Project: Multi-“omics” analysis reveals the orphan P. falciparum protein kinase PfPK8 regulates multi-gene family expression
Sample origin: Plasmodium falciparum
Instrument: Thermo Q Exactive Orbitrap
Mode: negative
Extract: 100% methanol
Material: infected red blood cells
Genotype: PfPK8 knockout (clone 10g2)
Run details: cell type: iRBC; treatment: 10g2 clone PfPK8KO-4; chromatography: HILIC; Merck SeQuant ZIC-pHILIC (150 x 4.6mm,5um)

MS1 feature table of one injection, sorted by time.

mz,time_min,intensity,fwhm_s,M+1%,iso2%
855.365,11.84,8.3e4,17,49,-
264.060,11.84,4.9e4,14,-,-
110.036,11.86,1.4e5,10,-,-
617.355,11.86,7.7e4,60,-,-
242.078,11.88,4.7e5,14,10,-
144.976,11.88,1.2e5,82,-,-
378.098,11.89,2.8e5,16,-,-
233.066,11.89,1.3e5,17,-,-
291.121,11.89,6.4e4,19,-,-
718.306,11.91,2.8e5,16,46,11
246.109,11.91,1.1e5,18,-,-
173.082,11.91,1.1e5,18,-,-
121.041,11.91,6.9e4,96,-,-
188.545,11.91,4.8e4,13,-,-
729.342,11.91,4.7e4,16,-,-
100.985,11.92,2.5e5,84,-,-
181.072,11.94,3.5e5,78,8,-
287.052,11.94,2.7e5,14,13,-
247.081,11.94,7.6e4,13,-,-
358.649,11.96,7.9e4,17,-,-
206.087,11.96,6.1e4,15,-,-
379.101,11.96,4.6e4,14,-,-
337.104,11.97,1.2e5,14,18,-
121.030,11.99,2.9e5,107,9,-
378.134,11.99,1.2e5,14,20,-
359.157,12.07,1.7e5,29,19,-
112.977,12.09,1.3e5,7,-,-
145.062,12.14,2.8e5,19,8,-
197.808,12.14,2.3e5,4,-,-
195.811,12.14,1.6e5,4,-,-
199.805,12.14,9.0e4,6,-,-
171.832,12.14,4.9e4,10,-,-
808.119,12.16,1.4e5,14,31,21
403.556,12.16,9.0e4,13,29,-
254.698,12.16,5.0e4,9,-,-
531.255,12.17,1.3e5,14,33,103
167.837,12.17,6.6e4,7,-,-
759.422,12.19,1.5e5,14,44,-
185.105,12.19,5.2e4,5,-,-
92.928,12.21,2.8e5,7,-,-
94.925,12.22,2.7e5,7,-,-
504.210,12.22,2.3e5,15,34,-
407.224,12.22,7.9e4,27,-,-
201.077,12.22,6.8e4,18,-,-
96.959,12.22,4.9e4,8,-,-
290.088,12.24,1.3e5,18,-,-
169.834,12.24,6.3e4,21,-,-
216.099,12.25,2.3e5,13,-,-
757.424,12.25,1.5e5,17,43,-
136.892,12.25,9.3e4,44,-,-
140.919,12.25,7.9e4,21,-,-
241.094,12.27,2.7e5,17,-,-
96.962,12.27,2.3e5,18,-,-
96.975,12.27,1.7e5,6,-,-
96.978,12.27,1.1e5,11,-,-
98.960,12.27,9.2e4,7,-,-
475.306,12.27,6.2e4,16,-,-
92.928,12.29,4.2e5,8,-,-
245.114,12.29,3.4e5,16,-,-
142.917,12.29,7.9e4,19,-,-
186.019,12.30,2.6e5,15,-,-
386.238,12.30,1.7e5,160,-,-
188.016,12.30,9.5e4,13,-,-
405.108,12.30,8.2e4,9,-,-
134.895,12.32,2.0e5,52,-,-
211.001,12.32,1.3e5,15,-,-
939.643,12.32,7.8e4,27,-,-
286.188,12.32,7.4e4,17,-,-
642.347,12.32,5.8e4,12,-,-
406.210,12.32,5.7e4,22,-,-
356.219,12.32,5.6e4,19,-,-
554.222,12.32,5.6e4,13,-,-
221.994,12.34,6.1e4,11,-,-
400.129,12.34,5.6e4,14,-,-
519.296,12.34,4.9e4,24,-,-
249.057,12.35,5.6e4,10,-,-
337.109,12.35,5.1e4,12,-,-
330.156,12.35,4.6e4,7,-,-
716.473,12.37,4.4e5,55,24,-
201.802,12.37,2.9e5,5,-,-
162.839,12.37,2.3e5,5,-,-
160.842,12.37,2.3e5,5,-,-
405.227,12.37,2.1e5,49,-,-
256.059,12.37,1.1e5,21,-,-
138.875,12.37,7.7e4,22,-,-
281.127,12.37,6.3e4,21,-,-
164.837,12.37,6.1e4,4,-,-
483.319,12.37,6.0e4,27,-,-
729.468,12.37,5.6e4,19,-,-
257.151,12.39,3.2e5,51,-,-
141.031,12.39,2.1e5,11,-,-
112.976,12.39,1.9e5,8,-,-
335.113,12.39,1.5e5,14,-,-
265.132,12.39,1.0e5,21,-,-
293.128,12.39,9.9e4,31,-,-
130.957,12.39,6.8e4,19,-,-
276.109,12.39,6.1e4,12,-,-
304.999,12.39,5.9e4,7,-,-
228.051,12.39,5.1e4,6,-,-
160.062,12.39,4.8e4,13,-,-
170.082,12.39,4.6e4,18,-,-
164.048,12.40,2.3e5,12,-,-
329.153,12.40,1.9e5,29,-,-
258.135,12.40,1.8e5,30,-,-
303.002,12.40,1.3e5,14,-,-
168.836,12.40,8.7e4,21,-,-
294.179,12.40,7.9e4,111,-,-
262.141,12.40,6.9e4,21,-,-
421.211,12.42,4.0e5,51,24,36
299.136,12.42,2.5e5,15,-,-
231.045,12.42,1.5e5,16,-,-
215.033,12.42,1.5e5,24,-,-
399.189,12.42,1.2e5,12,-,-
161.046,12.42,1.1e5,28,-,-
437.223,12.42,1.0e5,27,-,-
166.046,12.42,8.6e4,8,-,-
298.116,12.42,8.5e4,16,-,-
279.129,12.42,7.1e4,15,-,-
464.138,12.42,4.8e4,6,-,-
416.178,12.42,4.7e4,6,-,-
94.925,12.43,4.5e5,13,-,-
426.163,12.43,3.1e5,13,26,-
311.045,12.43,3.1e5,13,13,47
435.227,12.43,2.7e5,47,-,-
277.132,12.43,1.9e5,27,-,-
263.134,12.43,1.5e5,48,-,-
244.119,12.43,1.3e5,28,-,-
462.140,12.43,1.2e5,11,-,-
136.878,12.43,7.3e4,19,-,-
651.143,12.43,7.1e4,21,-,-
331.150,12.43,6.9e4,18,-,-
385.136,12.43,6.3e4,6,-,-
598.390,12.43,4.8e4,13,-,-
164.035,12.45,3.9e5,43,-,-
258.182,12.45,3.2e5,14,-,-
631.248,12.45,3.0e5,13,-,-
116.063,12.45,7.0e4,6,-,-
221.155,12.45,6.6e4,18,-,-
338.112,12.45,5.0e4,10,-,-
334.092,12.45,4.8e4,6,-,-
176.076,12.45,4.8e4,8,-,-
303.084,12.46,1.7e5,17,-,-
268.070,12.46,5.1e4,10,-,-
201.113,12.46,4.9e4,7,-,-
278.116,12.46,4.7e4,12,-,-
261.138,12.48,4.7e5,49,-,-
229.048,12.48,4.2e5,18,-,-
435.119,12.48,1.5e5,12,-,-
597.387,12.48,1.4e5,28,-,-
225.099,12.48,1.3e5,12,-,-
209.060,12.48,1.1e5,13,-,-
342.076,12.48,1.1e5,12,-,-
294.159,12.48,1.0e5,14,-,-
207.054,12.48,8.6e4,10,-,-
249.137,12.48,7.9e4,31,-,-
243.135,12.48,7.6e4,33,-,-
112.971,12.48,6.7e4,9,-,-
273.101,12.48,5.6e4,13,-,-
152.048,12.50,3.9e5,12,-,-
242.115,12.50,3.4e5,11,12,-
471.215,12.50,2.3e5,10,44,-
861.549,12.50,1.4e5,24,50,-
243.099,12.50,1.4e5,32,-,-
632.251,12.50,1.2e5,13,-,-
442.194,12.50,9.6e4,14,-,-
211.991,12.50,6.8e4,10,-,-
652.138,12.50,6.0e4,7,-,-
812.542,12.50,4.6e4,13,-,-
96.963,12.51,4.2e5,7,-,-
98.960,12.51,1.7e5,12,-,-
154.045,12.51,1.7e5,12,-,-
835.534,12.51,1.3e5,45,65,-
152.884,12.51,9.1e4,41,-,-
730.540,12.51,7.4e4,19,-,-
209.994,12.51,7.1e4,10,-,-
116.063,12.51,6.7e4,7,-,-
864.569,12.53,3.4e5,44,32,-
289.104,12.53,8.8e4,10,-,-
199.001,12.53,8.4e4,13,-,-
236.105,12.53,7.0e4,19,-,-
544.226,12.53,5.7e4,5,-,-
265.147,12.53,4.7e4,34,-,-
318.061,12.55,4.7e5,13,17,39
494.189,12.55,4.4e5,15,-,-
572.080,12.55,2.7e5,15,24,-
136.863,12.55,1.6e5,52,-,-
368.157,12.55,1.5e5,16,16,-
96.959,12.55,1.3e5,12,-,-
456.174,12.55,1.1e5,10,-,-
304.016,12.55,1.0e5,28,-,-
150.887,12.55,9.2e4,24,-,-
445.699,12.55,8.9e4,10,-,-
205.075,12.55,6.3e4,13,-,-
120.046,12.55,6.3e4,8,-,-
774.480,12.55,5.6e4,8,-,-
118.051,12.55,5.3e4,13,-,-
282.084,12.56,3.6e5,13,7,-
248.054,12.56,3.5e5,41,-,-
259.093,12.56,6.0e4,7,-,-
446.191,12.56,4.7e4,13,-,-
